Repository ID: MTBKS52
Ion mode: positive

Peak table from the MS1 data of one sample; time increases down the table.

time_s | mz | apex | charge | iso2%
572 | 110.862 | 3.0e0 | - | -
573 | 145.938 | 1.6e1 | - | -
573 | 405.838 | 5.1e0 | - | -
573 | 153.984 | 1.7e1 | - | -
573 | 208.949 | 8.1e0 | - | -
573 | 151.988 | 4.1e0 | - | -
573 | 370.894 | 3.5e0 | - | -
574 | 165.977 | 9.2e0 | - | -
574 | 254.902 | 4.5e0 | - | -
575 | 140.963 | 1.5e1 | - | -
575 | 137.983 | 5.1e0 | - | -
577 | 184.983 | 7.5e1 | - | -
577 | 102.033 | 1.3e1 | - | -
577 | 146.973 | 1.0e1 | - | -
577 | 148.967 | 8.3e0 | - | -
578 | 144.978 | 1.7e1 | - | -
578 | 141.019 | 1.1e1 | - | -
578 | 126.971 | 8.1e0 | - | -
578 | 130.008 | 1.6e1 | - | -
579 | 149.958 | 2.3e1 | - | -
579 | 234.961 | 4.1e0 | - | -
580 | 111.524 | 4.5e1 | - | -
581 | 112.965 | 1.2e1 | - | -
581 | 243.873 | 1.1e1 | - | -
581 | 101.506 | 5.4e0 | - | -
582 | 141.967 | 8.7e1 | - | -
583 | 140.959 | 1.3e1 | - | -
583 | 234.970 | 5.1e0 | - | -
583 | 184.007 | 4.2e0 | - | -
583 | 362.829 | 4.1e0 | - | -
584 | 113.020 | 2.7e1 | - | -
585 | 144.997 | 8.1e0 | - | -
585 | 112.519 | 2.5e1 | - | -
585 | 313.902 | 6.9e0 | - | -
586 | 165.991 | 1.8e1 | - | -
587 | 113.006 | 2.1e1 | - | -
587 | 333.191 | 6.1e0 | - | -
588 | 110.522 | 1.5e1 | - | -
588 | 101.040 | 1.0e1 | - | -
588 | 238.928 | 5.4e0 | - | -
588 | 185.116 | 4.6e0 | - | -
588 | 131.982 | 4.1e0 | - | -
590 | 141.963 | 8.9e1 | - | -
590 | 110.020 | 7.8e1 | - | -
590 | 138.958 | 3.0e0 | - | -
591 | 156.976 | 3.7e1 | - | -
591 | 143.960 | 3.3e1 | - | -
591 | 479.750 | 5.1e0 | - | -
591 | 111.522 | 5.1e1 | - | -
592 | 172.985 | 2.9e1 | - | -
592 | 249.035 | 5.1e0 | - | -
592 | 113.968 | 4.8e1 | - | -
592 | 358.797 | 8.1e0 | - | -
592 | 130.030 | 6.8e0 | - | -
592 | 119.045 | 5.1e0 | - | -
593 | 182.984 | 5.6e1 | - | -
593 | 110.515 | 1.0e1 | - | -
593 | 494.855 | 6.6e0 | - | -
593 | 213.911 | 4.1e0 | - | -
593 | 138.958 | 3.0e0 | - | -
594 | 100.511 | 4.5e1 | - | -
594 | 109.025 | 1.0e1 | - | -
594 | 114.967 | 6.9e0 | - | -
594 | 159.962 | 2.9e1 | - | -
595 | 142.982 | 1.8e1 | - | -
595 | 254.946 | 1.1e1 | - | -
596 | 282.912 | 2.6e1 | - | -
596 | 101.077 | 1.5e1 | - | -
596 | 126.966 | 7.1e0 | - | -
597 | 141.960 | 6.5e1 | - | -
598 | 102.090 | 7.1e0 | - | -
599 | 148.968 | 1.1e1 | - | -
599 | 113.020 | 3.1e1 | - | -
600 | 100.012 | 9.1e0 | - | -
600 | 112.957 | 1.0e1 | - | -
601 | 259.897 | 5.4e0 | - | -
602 | 153.992 | 1.8e1 | - | -
602 | 242.880 | 1.4e1 | - | -
602 | 167.986 | 4.1e0 | - | -
603 | 187.979 | 1.0e1 | - | -
603 | 126.972 | 8.7e0 | - | -
603 | 109.522 | 8.1e0 | - | -
603 | 303.888 | 2.8e1 | - | -
603 | 112.965 | 9.7e0 | - | -
603 | 102.021 | 8.1e0 | - | -
604 | 111.521 | 4.6e1 | - | -
604 | 254.936 | 9.1e0 | - | -
604 | 338.250 | 6.1e0 | - | -
604 | 128.957 | 3.8e1 | - | -
604 | 246.939 | 4.1e0 | - | -
605 | 415.217 | 2.3e1 | - | -
605 | 109.522 | 8.1e0 | - | -
605 | 113.017 | 3.3e1 | - | -
605 | 140.956 | 1.7e1 | - | -
605 | 114.976 | 1.1e1 | - | -
606 | 128.953 | 3.2e1 | - | -
606 | 110.523 | 1.3e1 | - | -
606 | 195.994 | 9.1e0 | - | -
606 | 137.963 | 4.1e0 | - | -
607 | 165.986 | 1.8e1 | - | -
